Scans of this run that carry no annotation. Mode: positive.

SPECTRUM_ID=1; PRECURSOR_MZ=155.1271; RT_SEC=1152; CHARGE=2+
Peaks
60.057 [5]
67.055 [1]
72.072 [1]
85.958 [1]
90.095 [100]
114.092 [1]
137.104 [51]
155.127 [11]
END

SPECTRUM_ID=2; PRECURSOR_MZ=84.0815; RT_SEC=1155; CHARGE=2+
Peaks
52.977 [1]
53.095 [1]
55.046 [1]
56.050 [16]
56.149 [1]
58.362 [1]
58.935 [1]
62.584 [1]
66.618 [1]
66.772 [1]
69.367 [1]
69.473 [1]
69.511 [1]
69.526 [1]
69.530 [1]
72.437 [1]
72.442 [1]
72.457 [2]
72.463 [1]
72.478 [1]
75.516 [1]
75.547 [1]
75.575 [1]
78.834 [1]
78.897 [1]
78.927 [1]
82.302 [1]
82.376 [1]
82.417 [1]
82.425 [1]
82.443 [1]
84.081 [100]
85.950 [1]
86.207 [1]
86.361 [1]
90.264 [1]
END

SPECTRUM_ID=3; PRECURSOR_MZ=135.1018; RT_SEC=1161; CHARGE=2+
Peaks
54.387 [15]
58.935 [14]
58.938 [15]
64.417 [18]
66.839 [20]
72.525 [16]
72.603 [25]
73.065 [100]
75.608 [23]
75.696 [18]
75.725 [25]
75.748 [15]
77.944 [15]
78.962 [17]
78.997 [15]
79.003 [20]
79.010 [16]
79.036 [15]
79.057 [20]
82.467 [15]
82.513 [14]
82.576 [15]
82.609 [15]
85.156 [16]
86.364 [21]
96.227 [20]
99.445 [17]
103.316 [17]
107.880 [20]
121.785 [19]
132.283 [15]
154.285 [16]
154.303 [17]
END

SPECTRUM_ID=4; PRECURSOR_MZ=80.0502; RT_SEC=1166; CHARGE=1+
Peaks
53.040 [2]
80.050 [100]
END

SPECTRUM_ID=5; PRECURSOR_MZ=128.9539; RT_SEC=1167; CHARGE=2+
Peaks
50.570 [2]
62.983 [21]
70.696 [2]
72.099 [2]
77.942 [2]
78.484 [2]
78.557 [3]
78.713 [2]
84.082 [21]
121.788 [2]
128.954 [100]
130.476 [2]
END

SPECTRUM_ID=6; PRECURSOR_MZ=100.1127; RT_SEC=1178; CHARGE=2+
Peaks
54.124 [4]
54.126 [4]
55.055 [65]
56.050 [36]
56.425 [3]
66.211 [3]
66.380 [4]
66.460 [4]
66.505 [4]
68.935 [3]
68.956 [3]
69.023 [4]
69.252 [4]
71.929 [6]
71.959 [5]
75.250 [4]
77.794 [4]
77.942 [5]
78.315 [4]
78.353 [4]
78.365 [5]
78.399 [4]
78.501 [4]
78.505 [4]
78.563 [4]
78.587 [4]
78.622 [5]
82.066 [7]
83.086 [100]
85.478 [4]
85.635 [5]
94.220 [4]
94.258 [4]
100.112 [37]
107.882 [4]
111.583 [4]
END

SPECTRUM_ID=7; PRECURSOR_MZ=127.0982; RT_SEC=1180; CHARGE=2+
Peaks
56.668 [2]
58.935 [2]
68.050 [19]
70.695 [2]
72.316 [3]
73.071 [2]
75.427 [2]
78.737 [2]
82.525 [2]
82.681 [2]
85.052 [3]
85.077 [100]
86.834 [3]
90.097 [2]
96.224 [2]
110.072 [47]
121.783 [3]
127.098 [88]
130.480 [2]
END

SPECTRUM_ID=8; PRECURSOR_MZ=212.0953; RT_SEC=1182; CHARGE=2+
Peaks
58.066 [6]
59.050 [1]
72.082 [5]
88.076 [2]
90.092 [2]
123.012 [3]
168.070 [1]
212.095 [100]
END

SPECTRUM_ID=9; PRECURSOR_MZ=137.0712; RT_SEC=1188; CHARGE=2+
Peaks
54.909 [1]
63.225 [1]
64.413 [1]
67.055 [1]
70.541 [1]
72.262 [1]
72.299 [1]
72.303 [1]
75.408 [1]
75.412 [1]
77.938 [1]
78.654 [1]
78.679 [1]
78.721 [1]
78.788 [1]
78.796 [1]
82.214 [1]
82.258 [1]
86.045 [1]
86.052 [1]
86.359 [1]
90.088 [1]
90.095 [2]
92.050 [4]
92.356 [1]
93.058 [1]
94.066 [16]
94.441 [1]
94.478 [1]
94.526 [1]
96.045 [3]
96.223 [1]
107.872 [1]
110.060 [5]
121.780 [1]
137.071 [100]
END

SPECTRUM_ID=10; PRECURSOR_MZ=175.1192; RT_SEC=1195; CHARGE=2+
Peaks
58.934 [1]
59.445 [1]
60.057 [38]
66.812 [1]
68.914 [1]
70.066 [77]
70.694 [1]
71.050 [2]
71.638 [2]
72.082 [2]
74.711 [1]
77.940 [2]
77.979 [1]
77.992 [2]
78.008 [1]
85.202 [1]
85.228 [2]
85.257 [2]
85.415 [1]
85.558 [1]
89.266 [2]
89.305 [1]
89.401 [1]
96.222 [2]
112.088 [2]
116.071 [28]
121.782 [2]
130.098 [14]
132.255 [1]
135.987 [1]
157.108 [3]
158.093 [14]
161.899 [1]
175.119 [100]
183.449 [1]
END

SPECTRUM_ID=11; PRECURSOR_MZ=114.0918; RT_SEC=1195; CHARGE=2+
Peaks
55.055 [1]
68.051 [1]
69.071 [6]
69.101 [1]
69.218 [1]
70.701 [1]
72.032 [1]
72.036 [1]
72.106 [1]
72.163 [1]
75.132 [1]
75.229 [1]
75.275 [1]
78.381 [1]
78.407 [1]
78.433 [2]
78.446 [1]
78.487 [1]
78.514 [1]
78.520 [2]
78.536 [1]
78.577 [1]
79.055 [7]
81.956 [1]
82.049 [1]
82.110 [1]
85.722 [1]
85.930 [1]
86.369 [1]
89.753 [1]
89.945 [1]
96.081 [5]
99.811 [1]
107.886 [1]
109.163 [1]
114.092 [100]
END

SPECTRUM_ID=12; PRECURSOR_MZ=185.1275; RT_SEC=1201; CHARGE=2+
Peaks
54.129 [2]
64.051 [28]
64.418 [2]
72.321 [2]
72.358 [2]
72.387 [2]
72.408 [2]
72.412 [2]
75.076 [78]
75.499 [2]
77.946 [2]
78.748 [2]
78.783 [2]
78.816 [2]
78.823 [2]
78.846 [2]
82.364 [2]
82.372 [2]
86.074 [2]
86.105 [2]
86.169 [2]
86.216 [2]
86.367 [2]
94.477 [2]
96.230 [2]
104.343 [2]
107.884 [2]
121.792 [2]
122.085 [21]
138.105 [10]
138.572 [2]
154.001 [2]
154.030 [2]
167.104 [13]
167.118 [3]
185.128 [100]
END

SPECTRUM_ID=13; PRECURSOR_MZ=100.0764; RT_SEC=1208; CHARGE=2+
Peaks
55.055 [51]
56.050 [13]
58.936 [1]
69.144 [1]
69.191 [1]
71.992 [1]
72.053 [1]
72.062 [1]
72.081 [1]
72.122 [1]
75.106 [1]
75.149 [1]
75.187 [1]
75.202 [1]
78.440 [1]
78.605 [1]
82.032 [1]
82.066 [4]
83.086 [100]
86.367 [1]
100.076 [95]
107.882 [1]
114.994 [1]
END

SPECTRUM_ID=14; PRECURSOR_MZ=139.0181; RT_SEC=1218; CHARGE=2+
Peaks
51.386 [15]
54.131 [15]
56.308 [14]
56.966 [100]
58.938 [15]
61.768 [14]
69.593 [15]
69.763 [13]
72.588 [18]
72.617 [16]
72.636 [17]
72.662 [19]
72.684 [16]
75.667 [16]
75.708 [18]
75.730 [17]
75.751 [18]
75.760 [17]
77.950 [15]
79.038 [19]
79.072 [18]
79.080 [21]
79.094 [17]
79.118 [17]
82.648 [18]
94.920 [16]
96.229 [25]
107.887 [19]
109.801 [17]
121.792 [18]
132.241 [16]
159.077 [17]
END

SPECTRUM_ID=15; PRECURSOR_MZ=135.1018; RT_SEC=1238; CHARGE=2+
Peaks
58.747 [20]
58.937 [23]
64.417 [28]
66.865 [18]
69.537 [28]
69.575 [21]
72.456 [24]
72.461 [28]
72.465 [25]
72.555 [23]
73.066 [100]
75.574 [32]
75.579 [42]
75.653 [24]
78.897 [42]
78.902 [40]
82.438 [22]
82.444 [43]
82.530 [26]
86.230 [29]
86.236 [41]
86.363 [27]
94.635 [21]
94.642 [34]
96.227 [21]
99.310 [22]
99.317 [21]
104.340 [26]
107.881 [24]
121.790 [30]
153.275 [22]
154.085 [24]
154.101 [28]
END

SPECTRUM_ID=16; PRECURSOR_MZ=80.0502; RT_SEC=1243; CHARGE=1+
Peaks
53.040 [1]
80.050 [100]
END

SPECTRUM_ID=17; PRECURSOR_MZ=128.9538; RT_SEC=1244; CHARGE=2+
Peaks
58.817 [1]
61.975 [1]
62.983 [20]
66.552 [2]
66.575 [2]
69.296 [2]
72.114 [3]
72.164 [2]
72.169 [2]
72.218 [2]
74.018 [2]
75.271 [1]
75.324 [2]
77.942 [2]
78.468 [2]
78.522 [2]
78.548 [2]
78.635 [2]
78.640 [1]
81.990 [2]
82.143 [1]
82.169 [2]
82.175 [2]
82.201 [2]
85.818 [2]
85.848 [1]
85.947 [3]
85.981 [2]
86.360 [2]
86.365 [2]
90.027 [1]
94.328 [1]
94.380 [2]
109.396 [1]
128.954 [100]
131.631 [2]
END

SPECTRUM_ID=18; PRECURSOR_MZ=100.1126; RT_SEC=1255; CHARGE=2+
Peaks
55.055 [48]
56.050 [20]
66.575 [3]
66.579 [3]
66.679 [3]
69.285 [3]
69.305 [3]
69.339 [3]
69.343 [3]
69.432 [3]
69.481 [2]
72.240 [3]
72.259 [4]
72.263 [3]
72.328 [3]
72.353 [4]
72.385 [3]
75.368 [4]
75.436 [3]
75.495 [3]
78.755 [5]
82.066 [3]
82.214 [3]
82.292 [3]
82.322 [3]
82.328 [3]
83.086 [100]
85.944 [3]
86.056 [3]
94.519 [2]
96.226 [3]
100.113 [27]
103.876 [3]
104.141 [4]
106.021 [3]
114.996 [3]
END

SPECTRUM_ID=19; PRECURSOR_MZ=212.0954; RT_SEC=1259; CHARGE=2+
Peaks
58.066 [6]
59.050 [1]
72.081 [5]
75.365 [1]
88.076 [2]
90.092 [3]
107.885 [1]
123.011 [4]
168.069 [1]
212.095 [100]
END

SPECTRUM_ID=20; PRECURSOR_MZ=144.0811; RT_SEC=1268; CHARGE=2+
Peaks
58.936 [1]
69.332 [1]
72.245 [1]
72.392 [1]
72.402 [1]
75.385 [1]
75.424 [1]
75.484 [1]
77.942 [1]
78.639 [1]
78.660 [1]
78.665 [1]
78.670 [1]
78.698 [1]
78.755 [1]
78.789 [1]
78.803 [1]
78.827 [1]
82.346 [1]
86.013 [1]
86.133 [1]
86.363 [1]
90.059 [1]
90.207 [1]
91.055 [1]
94.362 [1]
94.556 [1]
115.054 [5]
117.058 [1]
117.070 [8]
121.782 [1]
127.055 [1]
136.109 [1]
144.081 [100]
153.823 [1]
155.061 [3]
END

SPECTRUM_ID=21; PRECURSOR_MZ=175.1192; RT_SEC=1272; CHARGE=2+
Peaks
54.121 [1]
60.057 [33]
70.066 [73]
70.676 [1]
70.961 [1]
71.050 [1]
71.854 [1]
72.082 [2]
74.717 [1]
77.975 [1]
78.007 [1]
78.012 [1]
78.031 [1]
78.046 [1]
78.073 [1]
78.086 [1]
78.127 [1]
81.186 [1]
81.595 [1]
85.248 [1]
85.262 [1]
85.332 [1]
86.355 [1]
93.617 [1]
93.676 [1]
95.196 [1]
96.215 [1]
112.088 [2]
116.071 [28]
120.595 [1]
130.098 [11]
157.109 [2]
158.093 [13]
161.195 [1]
175.119 [100]
194.193 [1]
END

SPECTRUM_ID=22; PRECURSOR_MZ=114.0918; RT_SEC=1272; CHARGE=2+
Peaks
56.190 [1]
58.930 [1]
69.071 [5]
69.283 [1]
72.082 [1]
72.117 [2]
72.146 [1]
72.165 [1]
72.184 [1]
75.135 [1]
78.528 [1]
78.532 [1]
78.551 [1]
78.571 [1]
79.055 [5]
82.061 [1]
85.882 [1]
94.258 [1]
96.081 [4]
107.870 [1]
111.077 [1]
114.092 [100]
121.137 [1]
131.483 [1]
END

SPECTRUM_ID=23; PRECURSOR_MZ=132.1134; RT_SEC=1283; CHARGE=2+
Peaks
55.055 [19]
57.166 [2]
60.056 [15]
65.309 [2]
65.511 [2]
66.605 [2]
69.370 [2]
69.425 [2]
69.430 [2]
70.694 [2]
72.352 [2]
73.066 [25]
75.462 [2]
77.818 [2]
78.784 [2]
85.550 [2]
85.961 [2]
86.097 [11]
86.107 [2]
86.308 [2]
86.360 [2]
86.977 [2]
90.092 [18]
91.851 [2]
99.183 [2]
121.707 [2]
121.784 [3]
132.113 [100]
138.558 [2]
153.900 [2]
END

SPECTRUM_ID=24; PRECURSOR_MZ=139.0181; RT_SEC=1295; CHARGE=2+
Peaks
56.966 [100]
58.887 [15]
58.933 [16]
66.744 [13]
69.317 [16]
70.692 [16]
72.233 [17]
72.259 [24]
75.361 [17]
75.365 [20]
75.537 [17]
77.939 [13]
78.676 [19]
78.708 [19]
78.755 [17]
78.814 [15]
78.832 [17]
78.851 [17]
78.859 [17]
82.295 [16]
82.406 [13]
85.926 [15]
85.982 [15]
86.198 [15]
90.026 [15]
90.256 [17]
94.329 [16]
121.778 [22]
131.961 [16]
135.926 [13]
153.894 [15]
END

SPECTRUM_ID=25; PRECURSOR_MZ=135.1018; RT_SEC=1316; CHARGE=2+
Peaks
54.123 [13]
61.666 [12]
66.716 [13]
72.312 [21]
73.066 [100]
75.355 [14]
75.491 [20]
76.107 [17]
77.937 [14]
78.755 [21]
78.772 [14]
78.807 [23]
78.812 [16]
78.886 [15]
78.900 [19]
82.309 [15]
82.338 [15]
82.352 [23]
82.378 [14]
86.170 [16]
90.049 [16]
90.067 [20]
99.044 [14]
99.083 [14]
99.204 [14]
103.653 [15]
104.231 [14]
107.869 [21]
109.502 [13]
115.238 [12]
116.318 [15]
127.037 [13]
153.942 [20]
END

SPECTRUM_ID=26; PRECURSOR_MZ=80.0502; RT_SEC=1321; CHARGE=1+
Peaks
53.040 [2]
80.050 [100]
END

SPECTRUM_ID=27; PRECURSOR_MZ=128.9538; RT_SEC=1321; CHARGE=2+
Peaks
54.125 [1]
62.983 [18]
66.385 [2]
69.095 [1]
69.120 [2]
69.159 [1]
70.693 [1]
70.697 [1]
72.165 [2]
75.242 [2]
78.424 [2]
78.429 [2]
78.507 [2]
78.590 [2]
78.613 [2]
78.731 [1]
82.035 [2]
85.654 [1]
85.927 [2]
86.358 [1]
94.029 [1]
96.225 [2]
99.770 [2]
121.784 [2]
128.954 [100]
131.520 [2]
END

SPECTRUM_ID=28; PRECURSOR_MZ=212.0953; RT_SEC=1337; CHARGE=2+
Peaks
58.066 [5]
59.050 [1]
72.082 [4]
88.076 [1]
90.092 [3]
123.011 [3]
168.069 [1]
212.095 [100]
END

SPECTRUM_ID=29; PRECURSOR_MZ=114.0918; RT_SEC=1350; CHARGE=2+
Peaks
55.019 [1]
58.935 [1]
59.369 [1]
61.253 [1]
63.688 [1]
66.674 [1]
68.218 [1]
69.071 [5]
69.356 [1]
69.418 [1]
72.325 [1]
72.330 [2]
75.452 [2]
75.458 [1]
75.481 [1]
75.486 [2]
77.942 [2]
78.688 [1]
78.790 [1]
78.804 [2]
78.813 [1]
79.055 [8]
82.347 [1]
86.092 [1]
86.097 [1]
86.360 [1]
90.188 [1]
94.395 [1]
94.545 [1]
96.081 [6]
96.225 [1]
97.065 [1]
114.092 [100]
121.784 [1]
END

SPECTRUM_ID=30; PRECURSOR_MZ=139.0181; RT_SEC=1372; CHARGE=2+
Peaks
56.966 [100]
64.415 [21]
69.153 [19]
69.352 [25]
69.448 [28]
72.294 [33]
72.369 [25]
72.373 [29]
75.487 [35]
75.497 [26]
78.711 [23]
78.762 [25]
78.801 [37]
78.806 [38]
78.871 [25]
78.957 [20]
82.194 [24]
82.221 [32]
82.339 [32]
82.344 [26]
86.027 [33]
86.130 [29]
86.360 [35]
90.075 [24]
90.179 [24]
94.406 [27]
94.414 [25]
96.222 [36]
97.364 [22]
107.876 [26]
121.783 [31]
131.967 [26]
131.978 [24]
153.948 [29]
159.064 [23]
END

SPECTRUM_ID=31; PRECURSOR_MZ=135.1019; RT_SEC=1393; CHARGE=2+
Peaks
57.069 [21]
62.657 [15]
70.700 [21]
72.286 [23]
72.291 [18]
72.308 [21]
73.066 [100]
75.475 [21]
75.576 [19]
75.602 [24]
78.691 [21]
78.706 [17]
78.711 [18]
78.724 [21]
78.792 [23]
78.900 [18]
78.905 [22]
78.928 [25]
82.261 [27]
82.268 [21]
86.021 [17]
86.042 [17]
86.242 [19]
86.364 [19]
90.048 [19]
90.097 [22]
90.161 [21]
94.437 [21]
96.230 [20]
107.882 [24]
121.786 [22]
131.914 [21]
150.300 [16]
153.817 [19]
153.858 [21]
END

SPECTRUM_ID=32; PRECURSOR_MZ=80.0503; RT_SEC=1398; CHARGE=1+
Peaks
53.039 [2]
80.050 [100]
END

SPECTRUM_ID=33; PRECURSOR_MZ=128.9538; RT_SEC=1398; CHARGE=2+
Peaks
54.129 [2]
54.277 [1]
58.940 [1]
62.802 [1]
62.983 [19]
66.409 [1]
66.414 [1]
66.429 [1]
72.076 [2]
72.097 [2]
72.138 [2]
72.142 [2]
75.153 [2]
75.176 [2]
75.194 [2]
78.475 [2]
78.500 [3]
78.551 [2]
78.555 [1]
78.573 [2]
81.976 [1]
82.002 [2]
82.144 [2]
82.222 [2]
86.370 [2]
89.833 [2]
89.939 [1]
94.163 [1]
94.230 [2]
96.230 [2]
103.772 [1]
128.954 [100]
130.806 [1]
131.542 [2]
137.394 [1]
END

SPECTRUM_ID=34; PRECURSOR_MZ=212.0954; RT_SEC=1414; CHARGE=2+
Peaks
58.066 [4]
59.050 [1]
72.082 [4]
88.076 [2]
90.092 [2]
123.011 [3]
168.069 [1]
212.095 [100]
END

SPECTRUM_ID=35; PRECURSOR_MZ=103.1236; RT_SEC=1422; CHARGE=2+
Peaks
53.081 [1]
58.334 [2]
63.840 [2]
66.454 [2]
66.532 [2]
69.071 [4]
69.076 [2]
69.093 [2]
69.119 [2]
69.147 [2]
72.026 [2]
75.170 [3]
75.209 [2]
78.425 [2]
78.446 [2]
78.457 [2]
78.472 [3]
78.494 [2]
85.816 [2]
86.097 [100]
99.994 [2]
END

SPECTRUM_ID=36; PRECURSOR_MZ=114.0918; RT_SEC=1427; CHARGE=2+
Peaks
53.059 [1]
54.124 [1]
68.050 [1]
69.070 [6]
69.347 [1]
69.351 [1]
69.367 [1]
69.373 [1]
69.456 [1]
70.348 [1]
70.692 [1]
72.307 [1]
72.334 [1]
78.706 [1]
78.713 [1]
78.761 [1]
78.800 [1]
78.938 [1]
79.055 [7]
82.243 [1]
82.263 [1]
86.144 [1]
94.673 [1]
96.081 [4]
96.220 [1]
99.178 [1]
107.876 [1]
114.092 [100]
121.776 [1]
END

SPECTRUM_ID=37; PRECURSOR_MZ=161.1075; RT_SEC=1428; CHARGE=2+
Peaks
70.700 [1]
72.331 [1]
75.414 [1]
75.460 [1]
78.704 [1]
86.020 [1]
115.055 [4]
117.070 [6]
143.073 [6]
144.081 [100]
153.837 [1]
155.061 [2]
END

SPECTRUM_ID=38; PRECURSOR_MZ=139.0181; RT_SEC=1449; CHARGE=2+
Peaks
52.522 [13]
55.729 [13]
56.966 [100]
58.930 [16]
66.665 [13]
69.467 [19]
72.315 [15]
72.321 [17]
72.339 [16]
75.503 [19]
75.575 [18]
78.493 [14]
78.735 [16]
78.810 [18]
86.056 [15]
86.141 [22]
86.150 [15]
86.168 [18]
86.175 [22]
86.181 [20]
86.357 [16]
94.576 [18]
107.866 [15]
131.921 [13]
153.859 [18]
155.535 [13]
END

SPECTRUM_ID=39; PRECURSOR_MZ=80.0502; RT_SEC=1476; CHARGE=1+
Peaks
53.040 [1]
80.050 [100]
END

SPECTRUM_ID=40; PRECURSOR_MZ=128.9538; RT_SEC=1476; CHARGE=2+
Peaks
54.126 [1]
62.983 [21]
66.464 [2]
69.314 [1]
69.381 [1]
70.696 [1]
72.150 [2]
72.251 [2]
75.252 [2]
75.299 [2]
77.795 [1]
78.413 [2]
78.482 [2]
78.532 [1]
78.558 [2]
78.599 [2]
78.614 [1]
82.087 [2]
82.198 [2]
82.248 [2]
85.743 [2]
85.860 [2]
85.922 [2]
85.996 [2]
86.031 [1]
89.711 [1]
89.937 [1]
89.989 [2]
94.135 [1]
94.353 [1]
104.073 [1]
107.878 [2]
121.220 [1]
121.782 [2]
124.439 [1]
128.954 [100]
END

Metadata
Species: Homo sapiens
Mass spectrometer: Thermo Q Exactive HF hybrid Orbitrap
Run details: clinical group: not peanut allergic (tolerant); material: feces; time: infancy; chromatography: HILIC; SeQuant ZIC-pHILIC (150 x 2.1 mm,5um); allergic infant: Tolerant infant
Project: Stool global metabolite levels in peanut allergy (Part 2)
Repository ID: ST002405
